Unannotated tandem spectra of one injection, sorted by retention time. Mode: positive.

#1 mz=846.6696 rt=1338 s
m/z          abundance
828.6543     25
798.4681     17
794.6702     17
788.4921     21
787.4940     14
786.7731     36
762.7573     16
747.2577     11
705.6064     120
689.9951     11
661.5804     190
659.5903     11
583.0906     12
578.3839     260
562.2422     17
508.4338     102
507.3804     11
479.3727     20
478.3474     18
426.2670     10
309.3059     29
184.0186     999

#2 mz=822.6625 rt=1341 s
m/z          abundance
804.7052     23
784.4626     27
764.5928     174
763.5146     57
682.4209     23
681.5830     771
637.6968     13
552.4075     23
510.3358     13
186.0267     17
185.0224     41
183.9913     999

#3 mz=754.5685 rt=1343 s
m/z          abundance
736.5613     39
711.4483     10
614.2857     528
613.5024     999
394.3168     59
393.3239     115
392.3211     75
390.3078     14
363.3282     22
362.3309     34
361.3442     19
269.2222     13

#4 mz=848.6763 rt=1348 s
m/z          abundance
831.5428     143
830.9086     166
826.9606     30
813.1639     33
812.5300     19
811.7202     33
811.0264     96
790.4568     168
789.5620     487
788.5075     90
772.5664     25
707.6690     999
663.6599     520
662.6798     146
588.6115     32
572.4640     15
413.8420     25
372.3547     31
312.3775     41
311.2842     27
284.2615     74
272.1116     29
259.2967     32
255.2263     61
228.1875     24
227.0446     58
215.1056     77
184.0516     538

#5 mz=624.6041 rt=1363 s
m/z          abundance
607.5516     275
606.6913     306
605.7557     114
589.6558     189
587.6445     78
568.7463     153
566.5797     654
548.6760     420
503.5309     97
481.6643     77
458.3464     129
457.2712     121
414.7533     142
364.3522     173
345.3397     161
340.3409     999
339.2111     891
338.2805     140
337.1643     97
314.3495     90
303.2303     145
300.2061     100
295.1322     203
283.1253     76
272.2223     104
269.2656     101
221.1961     93
131.0322     77

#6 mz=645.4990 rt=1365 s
m/z          abundance
637.4185     80
628.5430     307
627.5982     999
626.5389     738
614.5421     126
587.5051     138
536.3794     96
524.3561     144
518.2491     100
480.3992     89
479.4247     115
478.4686     932
477.7752     181
395.3292     104
382.2694     78
380.3619     107
368.3036     97
364.3312     92
360.3369     174
341.3638     145
267.2634     78
263.0782     80
260.7956     88
249.1875     185
248.2945     97
232.8845     125
145.1248     105
131.0117     200

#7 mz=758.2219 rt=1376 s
m/z          abundance
503.1095     55
475.0049     72
460.9527     22
429.0903     185
418.9959     23
415.0381     538
400.9860     36
359.0296     738
355.0712     445
344.9776     165
341.0190     325
326.9665     41
324.9883     12
299.0627     999
295.1042     39
285.0107     129
281.0521     489
266.9997     21
239.0959     274
225.0438     302
223.0644     40
221.0852     333
207.0327     27
184.0741     27
167.0561     212
149.0454     534
147.0662     46
91.0576      67

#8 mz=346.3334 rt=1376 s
m/z          abundance
328.2774     41
290.2227     48
272.2469     999
271.2473     199
254.2501     514
253.2688     85
172.1292     55
163.1452     40
158.1376     58
150.0518     34
149.0685     120
144.0948     33
139.1502     38
136.0609     44
135.0545     183
123.0888     33
121.0441     148
116.1082     32
115.1230     33
113.0572     31
111.1392     46
98.0734      47
97.0673      71
96.0679      36
95.0654      76
84.1202      45
82.1079      32
81.0636      73

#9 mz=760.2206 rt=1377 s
m/z          abundance
431.0877     147
417.0356     513
416.0381     216
415.0378     290
361.0273     556
360.0297     325
359.0289     590
357.0688     322
356.0712     212
355.0710     380
346.9746     121
344.9768     131
343.0167     209
341.0185     251
301.0600     568
300.0632     413
299.0623     999
283.0492     254
282.0522     184
281.0515     475
239.0955     310
225.0435     399
221.0847     393
184.0737     138
167.0558     311
151.0418     135
149.0451     756
91.0575      117

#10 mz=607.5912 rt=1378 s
m/z          abundance
598.8325     21
590.5300     999
589.3390     98
573.5638     12
572.5847     998
571.6937     67
570.7898     11
551.3139     143
495.4071     20
487.4369     11
481.3615     11
369.4421     23
348.3273     308
347.3668     398
346.3346     173
342.3277     17
341.3389     19
301.3091     250
300.2402     414
299.2129     249
267.2964     18

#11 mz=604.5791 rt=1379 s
m/z          abundance
587.5635     818
586.1868     27
569.5771     999
568.3912     35
479.3654     28
345.9632     23
345.3430     566
344.3972     28
300.1795     16
299.2586     685

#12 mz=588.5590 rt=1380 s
m/z          abundance
571.2667     27
570.5699     999
569.7253     302
568.5928     52
346.3512     794
345.3914     122
328.3197     24
300.2783     82
299.2352     641
290.2729     108
289.3346     10
272.2887     115
271.3019     36
254.2529     32
253.2476     17
244.1977     12
243.1950     161
225.1764     218

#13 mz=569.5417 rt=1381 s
m/z          abundance
569.5498     205
551.6848     14
513.5605     14
495.5408     84
402.3128     14
329.3713     13
327.2995     181
326.3346     46
299.2407     84
283.3427     13
281.2037     23
271.2590     999
270.3065     53
253.2565     231
252.2865     40
225.1481     536
207.2277     40
171.2224     35
163.1697     24
153.1784     13
151.0695     31
149.0758     60
143.1774     21
137.0894     44
135.0676     101
125.0601     27
123.1422     55
121.0877     33

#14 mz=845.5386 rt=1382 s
m/z          abundance
802.2648     136
788.5432     150
787.7831     999
786.9786     282
785.7317     210
772.8533     163
760.6191     57
722.5873     66
715.6494     343
696.2230     122
683.9698     77
660.8072     816
659.6277     281
591.6144     149
412.6817     217
346.4012     42
268.2435     285
250.2394     192
241.1752     242
218.7678     247

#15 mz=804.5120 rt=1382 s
m/z          abundance
795.2115     11
787.5733     189
786.6594     143
786.0381     34
761.6193     99
760.4565     75
746.6638     13
745.9986     20
681.7347     14
663.6790     46
662.8386     14
619.6755     18
605.3907     16
508.4056     14
421.3412     15
420.3442     999
415.4206     14
385.2641     350
373.4104     11
185.9991     14
185.0997     76
184.0981     314

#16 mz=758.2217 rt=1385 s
m/z          abundance
503.1075     47
475.0046     67
460.9530     24
429.0894     200
418.9962     30
415.0375     528
400.9861     33
359.0291     736
355.0706     461
344.9768     163
341.0184     334
326.9665     47
299.0623     999
295.1037     31
285.0103     123
281.0517     477
266.9987     27
239.0955     275
227.0232     13
225.0434     324
223.0640     46
221.0849     339
207.0329     30
184.0731     29
167.0558     212
149.0452     553
147.0659     48
91.0575      85

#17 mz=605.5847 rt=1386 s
m/z          abundance
589.5338     999
588.5845     199
572.3046     22
571.5775     891
570.8784     116
547.3681     19
521.4980     21
519.5345     33
480.2171     274
479.2372     26
440.3874     22
439.7030     30
347.2694     382
346.2712     246
345.2717     34
342.3134     44
341.3526     51
321.2292     23
301.1988     49
300.2145     373
299.2164     410
267.2055     26
266.3168     26
265.2358     75
247.2413     54
203.1955     19
183.1396     19
135.1766     21

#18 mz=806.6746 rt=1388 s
m/z          abundance
789.4865     22
788.6341     170
776.9714     21
665.5970     197
443.3237     78
422.3983     25
421.4158     29
420.3828     22
418.3750     25
417.3810     13
415.3254     581
392.2713     999
390.2758     39
386.3559     24
364.2734     133
311.3036     14
294.3638     52
283.2743     13
184.0373     14

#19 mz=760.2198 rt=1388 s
m/z          abundance
417.0357     476
416.0383     232
415.0372     280
361.0273     537
360.0297     298
359.0291     617
357.0682     272
356.0710     181
355.0709     339
344.9775     128
343.0165     207
342.0190     135
341.0184     260
301.0598     515
300.0626     391
299.0624     999
285.0105     139
283.0499     228
282.0517     171
281.0518     468
239.0954     390
225.0436     427
221.0849     412
184.0737     777
167.0558     350
151.0423     140
150.0446     129
149.0452     795

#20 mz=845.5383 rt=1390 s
m/z          abundance
827.6464     280
826.8179     216
802.6916     533
800.8279     169
788.7787     105
787.4966     723
786.6063     999
785.4464     265
762.6647     198
760.7158     165
757.5748     51
707.4362     49
704.8117     200
703.6340     111
670.6798     265
660.8344     411
658.6017     41
583.6082     93
545.3253     111
511.3115     141
501.6965     143
478.6553     127
433.1562     122
389.3527     74
268.1794     160
251.1678     122
186.0042     144

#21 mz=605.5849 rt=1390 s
m/z          abundance
589.4107     14
588.5447     812
587.8748     236
570.4858     999
547.6249     27
531.4940     43
522.4476     13
480.3023     25
479.2923     279
438.3408     29
406.3113     17
353.0298     14
346.3030     761
345.4009     25
341.3839     49
321.2117     32
317.2558     14
305.3157     24
300.2614     45
299.2090     906
285.3188     21
267.2680     51
266.2570     42
265.2114     165
248.1665     14
247.1888     21
177.1445     17
165.1166     20

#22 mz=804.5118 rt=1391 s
m/z          abundance
788.2852     10
787.6501     168
786.8424     263
785.7031     89
762.5352     13
761.6405     201
760.8889     58
746.5663     13
726.7366     18
700.5684     19
681.5869     14
663.6663     32
641.6122     18
619.7043     28
447.4106     11
420.3245     316
385.3156     111
186.1971     11
185.0049     136
184.0042     999

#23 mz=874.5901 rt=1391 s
m/z          abundance
857.7771     31
856.7313     111
827.9015     32
816.8532     57
815.6860     88
814.6592     73
797.6100     32
787.4680     468
733.4972     999
706.6221     47
705.4283     40
689.7714     85
670.1959     31
606.4503     91
593.5389     60
592.5265     72
508.5214     43
493.3448     112
492.4247     191
490.4285     43
443.4221     30
311.3058     397
309.3359     279
272.2798     38
259.1829     23
219.0287     77
185.1213     28
184.0470     871

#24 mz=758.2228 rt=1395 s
m/z          abundance
503.1089     55
475.0038     71
460.9532     17
429.0897     185
418.9976     24
415.0375     511
400.9853     30
359.0292     721
355.0707     452
344.9770     168
342.9998     16
341.0185     320
326.9663     42
299.0624     999
295.1052     37
285.0104     107
281.0517     462
266.9999     18
239.0956     263
225.0436     299
223.0640     46
221.0850     311
207.0326     26
184.0737     72
167.0558     217
149.0452     574
147.0658     56
91.0575      72

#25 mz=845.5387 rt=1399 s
m/z          abundance
827.5417     999
826.5287     125
804.7263     204
787.6547     357
786.6327     153
784.1818     144
770.6409     152
761.5649     513
760.5780     115
738.5396     192
709.7019     323
683.5488     118
679.3986     212
678.2193     220
670.6542     130
660.4632     914
597.4293     121
581.6613     193
579.4210     118
575.5046     159
539.4573     141
531.1967     120
517.2679     347
515.6814     121
384.3342     131
268.2754     304
241.9661     126
237.9477     130

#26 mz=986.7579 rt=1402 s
m/z          abundance
968.7219     86
951.3693     86
941.2382     67
928.7821     78
888.9020     999
852.7524     73
848.8510     42
822.9404     56
768.5955     70
733.6750     76
705.4247     511
700.7116     60
679.4769     60
628.5269     45
627.5758     63
623.8136     66
617.8410     61
607.7112     247
599.6526     43
581.5931     56
554.8341     49
546.4276     54
528.5483     180
526.6000     55
374.1039     48
324.3326     79
311.3333     57
282.3397     218

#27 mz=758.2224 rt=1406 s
m/z          abundance
503.1066     39
475.0039     70
460.9513     17
429.0894     141
415.0376     476
400.9846     32
394.3386     20
366.3079     24
359.0293     786
355.0708     436
344.9773     204
341.0185     333
326.9668     51
299.0624     999
295.1039     30
285.0104     146
281.0518     515
267.0000     22
239.0955     310
225.0436     331
223.0644     42
221.0850     326
207.0324     32
184.0733     65
167.0559     214
149.0452     608
147.0656     45
91.0575      101

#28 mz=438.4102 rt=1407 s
m/z          abundance
438.5175     7
438.4990     11
438.4105     999
438.3173     46
437.3985     228
437.3062     8

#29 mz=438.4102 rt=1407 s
m/z          abundance
421.3538     999
420.1634     247
383.2049     261
382.3873     94
291.2753     65
239.2195     221

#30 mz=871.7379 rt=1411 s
m/z          abundance
871.7333     999
867.5781     84
854.5973     386
853.5131     145
843.2695     485
815.5777     163
813.0867     159
789.6041     248
787.5930     971
754.6688     302
718.7042     119
713.6108     183
703.6143     170
688.9988     227
686.7714     139
673.6039     57
526.5281     206
449.4305     608
431.2643     74
344.0961     87
185.1746     490
184.0439     196

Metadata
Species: Homo sapiens
Instrument: LTQ Orbitrap Velos
Study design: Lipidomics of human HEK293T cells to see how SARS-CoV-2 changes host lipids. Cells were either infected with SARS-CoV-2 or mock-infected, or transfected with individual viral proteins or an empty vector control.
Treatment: SARS-CoV-2 infection (USA-WA1/2020)
Material: cells
Strain: HEK293T-ACE2
Data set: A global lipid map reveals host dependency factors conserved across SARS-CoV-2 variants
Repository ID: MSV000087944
